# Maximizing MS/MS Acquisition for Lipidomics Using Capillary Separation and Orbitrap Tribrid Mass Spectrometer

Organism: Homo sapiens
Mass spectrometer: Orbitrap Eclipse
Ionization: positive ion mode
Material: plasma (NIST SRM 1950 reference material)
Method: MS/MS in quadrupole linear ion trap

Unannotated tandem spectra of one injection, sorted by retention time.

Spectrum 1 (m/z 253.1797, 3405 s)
56.9940 <17>; 68.9270 <10>; 71.9810 <14>
81.0380 <8>; 87.0460 <7>; 87.9711 <7>
95.0080 <100>; 98.8890 <9>; 105.0820 <9>
108.9801 <8>; 121.9600 <12>; 140.0870 <17>
141.1260 <6>; 151.8900 <9>; 193.9611 <8>
196.9781 <9>; 198.0960 <26>; 199.1490 <7>
199.8590 <8>; 208.0430 <9>; 209.0180 <31>
226.0600 <12>

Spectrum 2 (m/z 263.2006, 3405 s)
56.9820 <15>; 81.0420 <13>; 104.9971 <9>
109.0550 <10>; 113.0080 <20>; 123.0810 <11>
130.9101 <8>; 134.9930 <10>; 144.9971 <46>
159.9500 <11>; 160.9011 <35>; 161.8610 <20>
162.1760 <18>; 162.9890 <100>; 165.1661 <10>
170.9710 <9>; 216.8780 <16>; 217.1900 <17>
218.0020 <16>; 218.9140 <75>; 220.9460 <18>
244.8240 <17>

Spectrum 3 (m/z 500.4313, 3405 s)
58.9410 <5>; 73.9911 <100>; 110.0690 <3>
202.1571 <6>; 203.0840 <7>; 215.1541 <5>
280.2790 <4>; 285.1060 <4>; 306.3360 <5>
315.1771 <4>; 327.1300 <4>; 350.1530 <4>
376.8040 <5>; 388.3060 <5>; 413.0721 <3>
429.2620 <8>; 434.1980 <4>; 446.3681 <3>
469.1701 <5>; 482.5471 <5>; 483.2120 <7>
500.4380 <14>

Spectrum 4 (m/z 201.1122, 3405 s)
54.9440 <12>; 57.0000 <5>; 70.0280 <5>
86.0060 <6>; 87.0100 <5>; 97.1331 <5>
101.0650 <4>; 102.9550 <3>; 104.9861 <4>
107.0920 <4>; 110.9820 <5>; 114.0770 <100>
117.0321 <3>; 119.0240 <4>; 131.0700 <3>
132.9911 <4>; 145.0040 <16>; 155.8861 <6>
158.9620 <9>; 160.9940 <19>; 162.9530 <18>
172.9371 <4>

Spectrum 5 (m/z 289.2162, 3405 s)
54.9420 <18>; 57.0680 <63>; 81.0540 <13>
92.9791 <18>; 95.0870 <26>; 97.0460 <12>
99.0270 <100>; 105.0930 <14>; 111.0730 <13>
119.0460 <12>; 121.0210 <26>; 135.1321 <34>
161.1590 <26>; 162.9970 <23>; 163.8730 <20>
175.0881 <17>; 187.1710 <18>; 188.0811 <13>
215.2111 <16>; 217.9761 <13>; 231.0631 <13>
271.0110 <39>

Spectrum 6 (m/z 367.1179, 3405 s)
56.9070 <7>; 58.9140 <17>; 68.9990 <4>
84.9900 <14>; 106.9771 <3>; 123.1361 <4>
197.0420 <22>; 225.9970 <56>; 243.0881 <6>
244.0280 <100>; 261.8891 <10>; 268.8800 <5>
284.8550 <4>; 311.2820 <5>; 349.2430 <7>
367.1230 <35>

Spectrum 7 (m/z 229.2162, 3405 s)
55.0301 <11>; 56.9461 <7>; 68.9630 <22>
70.9870 <6>; 73.0210 <6>; 83.0540 <6>
88.0360 <8>; 95.0970 <5>; 100.0810 <100>
101.0120 <4>; 105.0000 <4>; 107.8941 <8>
109.0511 <4>; 111.0450 <3>; 114.9910 <9>
115.8910 <3>; 117.0040 <3>; 122.9050 <3>
140.9841 <4>; 150.9750 <10>; 183.0890 <6>
201.1740 <5>

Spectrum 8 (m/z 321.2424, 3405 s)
69.0360 <15>; 70.9220 <11>; 98.9990 <100>
105.0191 <8>; 106.9830 <16>; 109.0561 <13>
110.9951 <12>; 119.0801 <8>; 121.0390 <25>
123.0461 <14>; 136.1051 <14>; 148.9050 <11>
153.0390 <7>; 159.1011 <8>; 163.0170 <13>
171.0220 <8>; 179.0611 <9>; 185.0860 <8>
205.2461 <9>; 219.1231 <22>; 227.0600 <8>
274.9961 <11>

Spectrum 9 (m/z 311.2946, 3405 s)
56.9350 <5>; 59.0161 <4>; 69.0231 <4>
71.0211 <3>; 73.0131 <20>; 85.0890 <3>
91.0460 <18>; 221.0260 <75>; 225.0851 <45>
227.0250 <6>; 239.0520 <100>

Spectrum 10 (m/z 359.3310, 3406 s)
54.8910 <5>; 91.0630 <4>; 98.9911 <100>
100.0321 <38>; 207.0031 <4>; 225.0471 <5>
270.1210 <15>; 341.2890 <4>

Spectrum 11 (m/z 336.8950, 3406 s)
56.9820 <32>; 80.9600 <17>; 97.0120 <17>
108.9720 <21>; 120.0140 <18>; 120.9671 <23>
123.1290 <23>; 130.9180 <14>; 149.9451 <25>
169.9970 <13>; 176.8650 <14>; 177.1910 <19>
203.2160 <33>; 221.1551 <16>; 231.2840 <22>
232.0180 <17>; 241.9660 <19>; 251.0870 <24>
277.2280 <24>; 308.7460 <100>; 310.7340 <19>
319.3130 <18>

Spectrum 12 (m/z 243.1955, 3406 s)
54.9161 <100>; 56.9891 <77>; 78.9401 <29>
81.0600 <26>; 83.0240 <45>; 84.9740 <33>
99.0250 <24>; 111.0030 <24>; 112.9891 <52>
116.9921 <23>; 118.9851 <32>; 121.0960 <24>
141.0280 <30>; 142.0900 <25>; 144.9770 <23>
149.0580 <49>; 173.1001 <25>; 182.9921 <41>
187.0920 <25>; 198.0511 <25>; 201.0870 <57>
215.1590 <37>

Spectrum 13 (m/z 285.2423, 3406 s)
55.0040 <9>; 56.9930 <19>; 81.0760 <8>
88.0191 <9>; 89.0740 <9>; 98.9940 <26>
111.9211 <9>; 131.8940 <15>; 141.9970 <25>
143.0410 <15>; 144.0011 <21>; 159.9040 <100>
160.9110 <11>; 170.0341 <21>; 171.8961 <15>
214.0450 <8>; 215.9931 <59>; 234.0500 <11>
243.9721 <13>; 268.7771 <24>; 269.1230 <20>
270.8860 <12>

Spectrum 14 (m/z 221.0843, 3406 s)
44.9600 <3>; 57.0290 <4>; 72.9911 <22>
74.9560 <9>; 91.1230 <26>; 92.0450 <3>
92.9891 <14>; 95.0981 <4>; 109.0120 <5>
135.1490 <3>; 149.0251 <100>; 163.0980 <4>
177.0131 <4>; 205.1651 <7>; 208.9010 <8>

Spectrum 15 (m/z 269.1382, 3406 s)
54.9690 <33>; 55.9380 <7>; 57.0300 <26>
71.0230 <18>; 80.9750 <5>; 84.9401 <9>
92.9160 <6>; 95.1341 <6>; 97.0720 <6>
99.0500 <100>; 100.0260 <59>; 111.1360 <5>
158.0371 <21>; 167.9041 <6>; 197.7700 <9>
198.1040 <5>; 198.9630 <10>; 200.1060 <21>
207.9210 <17>; 208.8400 <8>; 228.0830 <64>
253.0170 <5>

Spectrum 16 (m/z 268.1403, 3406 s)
57.0120 <17>; 59.0110 <15>; 70.9851 <14>
87.0871 <11>; 95.0560 <11>; 108.9861 <13>
125.0130 <9>; 145.1700 <11>; 154.0100 <11>
165.9980 <14>; 186.1141 <12>; 194.0581 <18>
195.1511 <15>; 197.0580 <32>; 208.0860 <22>
211.1270 <100>; 212.0681 <13>; 223.0251 <19>
224.9421 <9>; 225.9871 <9>; 232.0710 <15>
238.2110 <15>

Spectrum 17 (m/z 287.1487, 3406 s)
54.9780 <21>; 56.9210 <11>; 69.0360 <44>
73.0881 <13>; 98.9970 <67>; 110.9120 <34>
125.0000 <17>; 143.9790 <10>; 159.9341 <23>
160.9910 <10>; 161.9561 <100>; 162.9530 <12>
171.0000 <11>; 173.8930 <22>; 190.0250 <15>
217.1510 <11>; 217.9450 <44>; 220.0840 <10>
227.0671 <19>; 245.9810 <14>; 269.2090 <23>
271.1320 <17>

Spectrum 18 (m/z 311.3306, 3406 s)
56.9720 <11>; 69.0951 <5>; 71.0420 <3>
73.0220 <16>; 83.0200 <5>; 85.0880 <4>
91.0400 <19>; 97.0760 <4>; 221.0310 <87>
225.0641 <53>; 227.0361 <5>; 239.0531 <100>

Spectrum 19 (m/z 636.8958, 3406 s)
190.0530 <31>; 345.0150 <42>; 356.7020 <27>
382.4260 <28>; 384.3381 <27>; 386.6651 <36>
401.1611 <51>; 428.7240 <60>; 443.7650 <38>
469.8170 <35>; 470.2591 <50>; 470.8981 <100>
483.9680 <22>; 498.9790 <22>; 499.7450 <27>
512.9451 <64>; 526.6570 <24>; 527.8300 <30>
528.4210 <22>; 532.8560 <26>; 554.9451 <26>
590.7690 <24>

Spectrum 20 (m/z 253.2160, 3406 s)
55.0050 <14>; 57.0000 <62>; 58.9631 <15>
66.9891 <11>; 69.0060 <21>; 71.0470 <14>
81.0751 <28>; 82.9800 <16>; 85.0500 <14>
96.9680 <31>; 99.0191 <74>; 109.1320 <23>
111.0780 <13>; 123.1470 <26>; 137.1730 <11>
141.0830 <66>; 178.9360 <31>; 197.0450 <100>
207.0511 <13>; 224.9821 <15>; 228.9581 <21>
235.0411 <17>

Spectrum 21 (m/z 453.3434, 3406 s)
67.9350 <11>; 69.0740 <13>; 69.9950 <23>
149.1060 <12>; 181.9820 <17>; 209.0040 <34>
209.9660 <26>; 221.1601 <11>; 226.0380 <12>
228.1580 <21>; 231.8090 <11>; 246.8821 <13>
295.2370 <12>; 308.1170 <16>; 323.3220 <13>
331.1260 <18>; 336.1201 <26>; 394.8540 <16>
415.4570 <15>; 435.2800 <100>; 435.9410 <13>
436.4111 <16>

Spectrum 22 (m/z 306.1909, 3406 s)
55.0311 <7>; 72.9960 <12>; 89.0831 <4>
98.9861 <100>; 133.9020 <4>; 146.9941 <5>
149.0680 <5>; 159.9330 <8>; 161.0310 <5>
161.9450 <14>; 162.8070 <8>; 163.9560 <12>
173.0660 <6>; 189.9760 <4>; 217.9990 <19>
219.1650 <4>; 219.7770 <5>; 230.0730 <4>
233.8051 <9>; 260.1290 <17>; 277.9181 <4>
288.1461 <8>

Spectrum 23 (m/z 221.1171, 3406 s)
56.9860 <5>; 73.0820 <100>; 74.0840 <74>
75.0200 <5>; 75.9981 <4>; 86.9291 <8>
91.0400 <96>; 92.0151 <61>; 93.0800 <5>
95.0990 <9>; 95.9840 <5>; 122.1150 <4>
133.9981 <5>; 139.9561 <9>; 143.9121 <4>
150.0081 <4>; 151.0781 <5>; 162.0290 <5>
164.0710 <6>; 166.0080 <8>; 179.9750 <5>
207.9291 <8>

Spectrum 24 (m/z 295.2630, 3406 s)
56.9970 <4>; 72.9930 <21>; 91.0581 <23>
225.0811 <100>; 227.0141 <15>

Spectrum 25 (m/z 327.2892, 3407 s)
56.9370 <5>; 66.9761 <4>; 71.0280 <6>
82.0120 <4>; 83.0101 <7>; 95.0420 <12>
98.9560 <100>; 137.1051 <5>; 139.0820 <4>
152.0240 <5>; 153.0340 <34>; 171.0700 <9>
175.0190 <19>; 182.9040 <4>; 215.1510 <11>
227.8860 <6>; 228.1880 <7>; 228.9951 <12>
233.0461 <60>; 251.0220 <27>; 285.0490 <4>
308.9590 <4>

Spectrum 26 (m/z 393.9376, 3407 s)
115.9890 <15>; 120.0060 <56>; 159.8030 <36>
161.8281 <18>; 163.0641 <20>; 171.9390 <25>
211.7611 <23>; 216.0881 <22>; 219.0490 <79>
232.7560 <25>; 244.0181 <36>; 244.7890 <100>
245.1880 <42>; 262.8640 <74>; 271.2150 <23>
272.2431 <23>; 311.6890 <23>; 312.0451 <62>
329.9450 <16>; 359.0200 <20>; 376.0421 <17>
377.2390 <20>

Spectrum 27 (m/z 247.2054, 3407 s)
56.9940 <17>; 59.0220 <20>; 68.9480 <19>
105.0511 <19>; 115.1021 <32>; 118.8840 <21>
121.0010 <20>; 132.9310 <21>; 134.9400 <18>
145.0680 <38>; 148.9820 <20>; 160.9171 <31>
161.8210 <60>; 162.9001 <100>; 170.9790 <17>
172.9750 <19>; 177.1030 <19>; 201.0270 <20>
218.9670 <100>; 223.9041 <21>; 229.2750 <22>
236.9081 <17>

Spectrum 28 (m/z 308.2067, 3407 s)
56.9510 <70>; 59.0420 <47>; 72.9080 <15>
84.9701 <20>; 98.8781 <10>; 101.0371 <100>
115.1420 <19>; 117.0860 <11>; 120.9720 <12>
129.1041 <15>; 133.0941 <12>; 149.1020 <13>
173.0590 <11>; 195.0821 <9>; 215.1030 <9>
223.9540 <9>; 248.2801 <17>; 251.9180 <9>
261.9520 <10>; 280.1530 <9>; 290.1761 <11>
305.8750 <9>

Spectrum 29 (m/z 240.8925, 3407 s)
54.9820 <42>; 56.9630 <31>; 69.0340 <67>
72.9251 <51>; 82.9900 <65>; 85.0110 <28>
90.9941 <29>; 95.1240 <30>; 104.9851 <65>
109.0970 <31>; 111.0770 <31>; 121.1081 <47>
125.0421 <30>; 127.0670 <39>; 134.9101 <27>
156.9390 <44>; 184.0110 <46>; 185.0910 <71>
196.9040 <56>; 199.1681 <51>; 213.0750 <74>
223.0311 <100>

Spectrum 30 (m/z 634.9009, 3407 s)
323.2021 <33>; 360.1581 <20>; 366.2650 <22>
375.0730 <22>; 385.8491 <26>; 399.8300 <22>
419.0350 <24>; 427.8600 <24>; 441.6690 <28>
442.6890 <21>; 455.4680 <38>; 455.9300 <23>
469.2660 <36>; 469.7691 <69>; 483.9260 <22>
484.8480 <43>; 485.3800 <31>; 510.7550 <20>
511.8470 <69>; 544.4010 <25>; 554.1500 <100>
607.7950 <35>

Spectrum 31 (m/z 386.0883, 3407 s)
56.9670 <12>; 71.0551 <21>; 72.9560 <14>
91.0121 <18>; 98.9650 <11>; 101.0300 <20>
111.0890 <44>; 129.0320 <100>; 146.9440 <40>
149.1120 <10>; 161.9030 <19>; 162.9560 <9>
218.0401 <10>; 218.8501 <17>; 219.1810 <9>
223.0561 <10>; 225.8831 <15>; 227.0740 <16>
227.8960 <9>; 245.9251 <9>; 246.9861 <46>
284.9560 <28>

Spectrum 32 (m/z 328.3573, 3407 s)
56.9390 <11>; 68.9880 <10>; 72.1000 <6>
72.9660 <6>; 84.8970 <6>; 91.0791 <8>
94.9410 <5>; 98.9500 <10>; 101.9510 <5>
112.9151 <6>; 142.9470 <7>; 184.2201 <5>
216.1431 <5>; 220.7870 <11>; 221.1680 <86>
224.7530 <17>; 225.0900 <32>; 229.0371 <7>
239.0810 <100>; 250.2910 <6>; 251.9651 <5>
310.2180 <5>

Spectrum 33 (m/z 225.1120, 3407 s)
54.9891 <100>; 56.9680 <4>; 69.0550 <5>
79.0301 <10>; 81.0151 <31>; 95.0671 <5>
105.0871 <41>; 147.0370 <8>; 197.1290 <6>
208.8851 <3>

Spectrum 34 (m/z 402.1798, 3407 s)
72.9690 <20>; 91.0410 <14>; 98.9990 <100>
100.0250 <29>; 129.0170 <17>; 149.0240 <19>
167.0670 <17>; 171.1740 <28>; 185.1911 <17>
221.0741 <30>; 222.0260 <50>; 225.0250 <72>
226.0311 <71>; 226.9630 <12>; 228.0060 <14>
239.0270 <47>; 240.2050 <59>; 295.1690 <20>
296.1040 <65>; 299.0790 <13>; 300.0560 <37>
314.1440 <23>

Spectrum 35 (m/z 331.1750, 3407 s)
54.9320 <4>; 56.9460 <4>; 72.9421 <4>
81.0280 <6>; 91.0611 <7>; 99.0350 <100>
100.8731 <5>; 109.1200 <4>; 117.0720 <4>
149.0271 <4>; 175.0401 <3>; 176.9500 <11>
223.1830 <3>; 224.0581 <6>; 229.0790 <8>
270.9101 <8>; 289.8551 <3>; 313.1981 <8>
313.9061 <4>

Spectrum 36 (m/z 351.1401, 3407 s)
56.9900 <10>; 59.0800 <7>; 70.9350 <9>
80.9941 <11>; 101.0490 <93>; 164.1180 <7>
171.1820 <5>; 195.2310 <6>; 217.2140 <5>
228.0240 <100>; 237.0331 <7>; 265.2180 <12>
266.8291 <11>; 267.1410 <7>; 270.2030 <9>
290.2111 <9>; 291.0130 <8>; 308.7550 <7>
309.1150 <9>; 315.3241 <8>; 333.0600 <7>
334.0340 <10>

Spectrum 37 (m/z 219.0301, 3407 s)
76.9980 <18>; 94.9591 <100>; 105.0240 <14>
141.0300 <29>; 203.0920 <3>

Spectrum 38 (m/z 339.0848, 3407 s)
56.9860 <63>; 69.0040 <45>; 70.9930 <70>
97.1180 <48>; 100.9900 <25>; 111.0460 <70>
124.9880 <31>; 153.0850 <36>; 154.9490 <34>
169.9130 <38>; 209.1240 <38>; 216.0550 <26>
226.0421 <40>; 228.9930 <26>; 242.0930 <47>
243.8101 <48>; 244.1950 <100>; 249.0600 <25>
311.0340 <35>; 321.1620 <34>; 335.0950 <25>
336.9990 <37>

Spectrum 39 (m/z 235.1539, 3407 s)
57.0070 <92>; 95.0540 <3>; 101.0830 <3>
121.1140 <4>; 123.0311 <7>; 161.1110 <3>
175.0841 <4>; 179.0580 <100>; 217.0700 <7>

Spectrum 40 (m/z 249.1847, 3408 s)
56.9050 <59>; 58.9711 <30>; 79.0490 <66>
87.0431 <28>; 88.0370 <45>; 101.0850 <100>
104.8980 <38>; 117.9340 <35>; 118.9651 <51>
120.1411 <32>; 136.0581 <45>; 137.8760 <29>
149.9801 <35>; 162.0571 <65>; 165.9450 <89>
194.2140 <36>; 204.0261 <46>; 206.0641 <42>
207.8891 <29>; 219.8401 <45>; 221.9881 <41>
231.9550 <78>

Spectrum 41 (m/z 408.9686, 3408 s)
58.9551 <17>; 87.0220 <14>; 217.2761 <14>
228.9691 <45>; 230.1181 <43>; 240.9180 <21>
242.9960 <20>; 243.8651 <100>; 245.0121 <67>
262.0481 <24>; 262.9360 <40>; 265.7030 <21>
270.0260 <59>; 272.1520 <38>; 274.2921 <15>
275.0571 <24>; 287.0570 <16>; 307.9660 <18>
316.0060 <16>; 335.1470 <27>; 353.3970 <27>
382.3100 <14>

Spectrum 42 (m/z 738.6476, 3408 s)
133.1640 <5>; 184.0750 <100>; 185.0410 <8>
210.0650 <4>; 326.9330 <4>; 411.8720 <8>
504.4730 <8>; 505.5660 <4>; 510.3000 <6>
527.1000 <8>; 539.8900 <15>; 557.6180 <5>
588.2131 <8>; 594.2050 <8>; 619.2800 <4>
620.6630 <6>; 623.6900 <6>; 648.1480 <6>
685.2510 <6>; 694.5721 <5>; 710.5830 <4>
724.0110 <14>

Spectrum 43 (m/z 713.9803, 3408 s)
351.9400 <23>; 371.9491 <37>; 372.7731 <36>
384.9630 <64>; 398.4181 <40>; 427.0140 <58>
427.3210 <26>; 440.7471 <25>; 455.9720 <29>
468.8440 <28>; 483.7690 <24>; 510.9200 <71>
514.8800 <57>; 515.8950 <24>; 536.5410 <25>
542.9510 <58>; 564.4301 <26>; 564.7380 <23>
565.1420 <25>; 578.9950 <100>; 605.8130 <25>
698.2261 <22>

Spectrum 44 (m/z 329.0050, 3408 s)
55.0370 <12>; 57.0071 <16>; 70.9090 <7>
91.1020 <100>; 98.9471 <52>; 100.1050 <5>
123.1490 <6>; 139.8781 <5>; 148.9951 <56>
153.0450 <6>; 183.0121 <8>; 194.0850 <5>
195.0480 <8>; 199.8801 <8>; 201.0661 <6>
221.1100 <6>; 223.0590 <32>; 228.0300 <5>
239.0020 <6>; 241.0120 <30>; 270.9080 <6>
288.7560 <9>

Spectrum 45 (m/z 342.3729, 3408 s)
54.8920 <32>; 56.9611 <69>; 69.1000 <13>
71.0550 <20>; 73.9150 <11>; 80.9630 <8>
83.0751 <28>; 91.0550 <29>; 92.0200 <10>
95.0570 <15>; 98.9810 <100>; 100.0301 <50>
161.9011 <12>; 200.9630 <9>; 242.2160 <13>
283.2430 <9>; 284.0840 <7>; 286.2090 <15>
324.1650 <17>; 325.8181 <13>; 326.1710 <15>
339.9310 <8>

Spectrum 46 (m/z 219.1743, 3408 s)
57.0000 <4>; 73.0581 <85>; 74.9911 <5>
91.1011 <100>; 95.0550 <7>; 137.0681 <5>
161.1370 <5>; 165.0690 <4>; 179.0660 <5>
207.0020 <3>

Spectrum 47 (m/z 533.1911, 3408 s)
72.9500 <24>; 86.0420 <15>; 91.0321 <12>
148.9301 <58>; 149.9091 <21>; 167.0731 <47>
167.9780 <14>; 195.8730 <16>; 220.9560 <53>
222.0611 <65>; 225.0240 <88>; 226.1511 <33>
227.0041 <22>; 239.0501 <100>; 240.1380 <93>
295.1780 <17>; 296.0811 <23>; 298.9430 <21>
299.2790 <31>; 300.2260 <50>; 370.1301 <17>
516.4530 <12>

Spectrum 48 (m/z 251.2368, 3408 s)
56.9830 <8>; 58.9050 <100>; 95.0770 <15>
99.0031 <26>; 105.0230 <5>; 120.0181 <6>
121.0490 <4>; 135.1190 <3>; 149.0600 <27>
153.0060 <6>; 169.0930 <5>; 175.0020 <4>
177.1381 <6>; 191.0860 <5>; 228.0461 <4>
233.0350 <13>

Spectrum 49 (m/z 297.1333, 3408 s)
54.9680 <18>; 57.0260 <18>; 68.9930 <9>
72.9591 <15>; 81.0050 <16>; 83.0420 <10>
91.0321 <25>; 93.0700 <6>; 97.0470 <7>
109.0440 <3>; 123.0260 <4>; 224.9210 <41>
225.7800 <7>; 226.1261 <8>; 227.1071 <100>
228.9900 <16>; 230.8410 <4>; 265.1370 <3>
269.1140 <4>; 281.0421 <13>; 283.0210 <11>

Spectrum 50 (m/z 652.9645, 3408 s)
239.1590 <17>; 336.2851 <16>; 344.9930 <16>
384.8711 <100>; 426.7330 <25>; 427.0520 <20>
439.1940 <18>; 442.1360 <22>; 468.8051 <56>
469.2640 <27>; 483.7350 <45>; 498.1781 <24>
510.8510 <75>; 515.9660 <18>; 520.9740 <27>
522.2970 <37>; 525.7770 <51>; 526.1180 <17>
552.8660 <100>; 585.0311 <62>; 589.0820 <44>
635.2751 <24>

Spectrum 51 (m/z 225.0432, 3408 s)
73.0501 <31>; 74.0250 <22>; 75.0330 <12>
77.9251 <100>; 91.0260 <22>; 93.0800 <14>
94.0920 <14>; 95.9441 <23>; 110.0631 <19>
117.9940 <85>; 121.9880 <97>; 123.9371 <13>
130.0810 <16>; 135.9001 <11>; 139.9430 <98>
145.9510 <12>; 149.0551 <35>; 149.9700 <90>
163.9180 <18>; 167.9731 <23>; 178.0371 <12>
196.0340 <18>

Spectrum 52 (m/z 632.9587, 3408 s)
225.1340 <17>; 356.9280 <34>; 371.7310 <16>
381.1070 <16>; 384.7270 <100>; 397.7280 <19>
398.9040 <17>; 399.9930 <24>; 400.7340 <15>
410.9141 <15>; 413.7150 <15>; 427.0171 <60>
441.1200 <38>; 441.8221 <29>; 468.7900 <91>
475.2790 <15>; 483.9530 <16>; 510.9290 <51>
525.8360 <27>; 552.8751 <51>; 586.0960 <17>
617.1440 <42>

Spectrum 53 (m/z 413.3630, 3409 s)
57.0121 <100>; 71.0841 <79>; 81.0220 <23>
88.8961 <21>; 96.9370 <23>; 98.9550 <25>
111.0971 <62>; 115.0510 <47>; 128.8630 <37>
135.8650 <31>; 171.0160 <39>; 175.0211 <23>
210.2000 <25>; 223.0010 <25>; 227.2650 <47>
300.9980 <86>; 311.2780 <26>; 335.2241 <26>
350.0310 <21>; 358.0350 <45>; 395.2671 <63>
395.7491 <40>

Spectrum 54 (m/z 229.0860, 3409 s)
56.9800 <4>; 68.9711 <14>; 82.9771 <3>
88.0930 <6>; 95.0640 <5>; 100.0620 <100>
100.9030 <3>; 105.0940 <3>; 107.9660 <3>
114.1001 <8>; 115.0090 <8>; 123.1050 <3>
142.0061 <3>; 150.9660 <8>; 183.0670 <3>

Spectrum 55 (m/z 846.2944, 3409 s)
87.0301 <14>; 166.9541 <12>; 221.2470 <45>
225.0940 <88>; 238.8680 <100>; 239.1701 <28>
291.1461 <14>; 295.1250 <34>; 296.1900 <12>
298.9450 <35>; 354.9611 <15>; 369.1080 <14>
384.1150 <13>; 397.9550 <17>; 451.0390 <19>
520.0161 <13>; 523.5780 <15>; 567.1050 <12>
588.0190 <14>; 739.4050 <19>; 745.0991 <20>
820.0370 <12>

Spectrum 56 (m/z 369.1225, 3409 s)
56.9891 <15>; 71.0430 <17>; 73.0330 <55>
73.9420 <21>; 91.1240 <58>; 92.0180 <22>
101.0070 <27>; 110.9430 <38>; 112.0731 <20>
129.0820 <71>; 147.0900 <28>; 149.0620 <10>
150.9490 <9>; 168.9521 <9>; 268.9270 <12>
269.9131 <11>; 285.0150 <40>; 286.0400 <100>
300.0481 <12>; 300.9260 <10>; 301.9761 <12>
356.0810 <52>

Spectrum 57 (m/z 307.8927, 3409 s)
56.9230 <37>; 68.9670 <28>; 90.9660 <20>
94.9191 <21>; 108.9730 <22>; 111.0600 <18>
114.9021 <22>; 117.1380 <54>; 121.0890 <43>
122.9820 <100>; 124.9530 <18>; 141.0031 <25>
150.8560 <22>; 158.8921 <19>; 168.9461 <38>
172.0641 <23>; 175.0620 <35>; 179.0521 <20>
189.0261 <21>; 207.2450 <28>; 231.1930 <20>
291.7660 <19>

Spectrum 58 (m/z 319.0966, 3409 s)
56.9550 <9>; 69.0470 <9>; 71.1040 <8>
74.9291 <18>; 95.0831 <6>; 96.9881 <13>
99.0060 <100>; 100.0231 <9>; 112.9681 <9>
121.0581 <28>; 133.1451 <6>; 191.0031 <6>
195.0941 <6>; 213.1410 <6>; 218.9440 <8>
224.9600 <18>; 243.1590 <5>; 258.7830 <10>
276.9530 <19>; 283.0720 <8>; 301.3451 <7>
308.8841 <8>

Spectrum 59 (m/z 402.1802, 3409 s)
56.9760 <75>; 71.0490 <96>; 98.9330 <42>
148.9160 <100>; 163.9721 <38>; 168.0470 <42>
168.8840 <44>; 221.9970 <49>; 222.8051 <45>
224.1531 <66>; 225.1560 <29>; 226.0730 <37>
227.0141 <33>; 228.0371 <70>; 240.1521 <50>
240.9280 <53>; 295.9921 <37>; 298.0530 <36>
299.8620 <40>; 301.8720 <86>; 335.9680 <62>
359.1100 <35>

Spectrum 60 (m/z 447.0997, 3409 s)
57.0230 <12>; 71.0270 <16>; 73.0721 <32>
85.0851 <30>; 91.0890 <29>; 99.0441 <33>
100.0780 <10>; 148.9731 <95>; 151.0571 <6>
167.1240 <16>; 168.0461 <6>; 168.9741 <8>
223.2370 <5>; 224.9930 <9>; 327.1160 <6>
342.7720 <6>; 343.1680 <8>; 359.0440 <22>
359.9210 <10>; 360.2670 <11>; 361.0610 <100>
431.1250 <9>

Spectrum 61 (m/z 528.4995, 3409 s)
83.0901 <14>; 85.9840 <13>; 104.0050 <43>
129.1680 <28>; 184.1341 <100>; 285.0010 <13>
305.2360 <15>; 316.9990 <17>; 319.9840 <13>
324.0291 <20>; 327.1280 <13>; 328.9880 <14>
366.7970 <17>; 373.3160 <15>; 379.4440 <37>
383.7670 <38>; 388.3420 <13>; 441.2330 <14>
458.1270 <15>; 476.6740 <18>; 484.4790 <13>
510.2090 <16>

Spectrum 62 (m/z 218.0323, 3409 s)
54.9981 <9>; 55.9890 <4>; 83.0691 <6>
84.0710 <9>; 88.9860 <3>; 100.1210 <100>
101.0100 <8>; 111.1120 <17>; 112.1060 <28>
128.9410 <6>; 130.0930 <3>; 132.0351 <3>
154.9910 <10>; 156.0110 <31>; 157.9861 <4>
160.0140 <7>; 161.9841 <10>; 172.8860 <3>
174.0790 <13>

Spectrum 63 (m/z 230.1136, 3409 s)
56.9570 <23>; 69.0590 <36>; 70.0011 <35>
88.9880 <22>; 95.0391 <16>; 100.1130 <100>
100.9390 <65>; 113.9390 <23>; 115.0701 <17>
115.9351 <22>; 131.9490 <16>; 141.1330 <16>
141.9090 <17>; 147.9381 <39>; 149.0111 <19>
169.9820 <23>; 174.0521 <31>; 184.0960 <29>
188.0181 <18>; 202.0021 <27>; 212.0420 <23>
219.8870 <26>
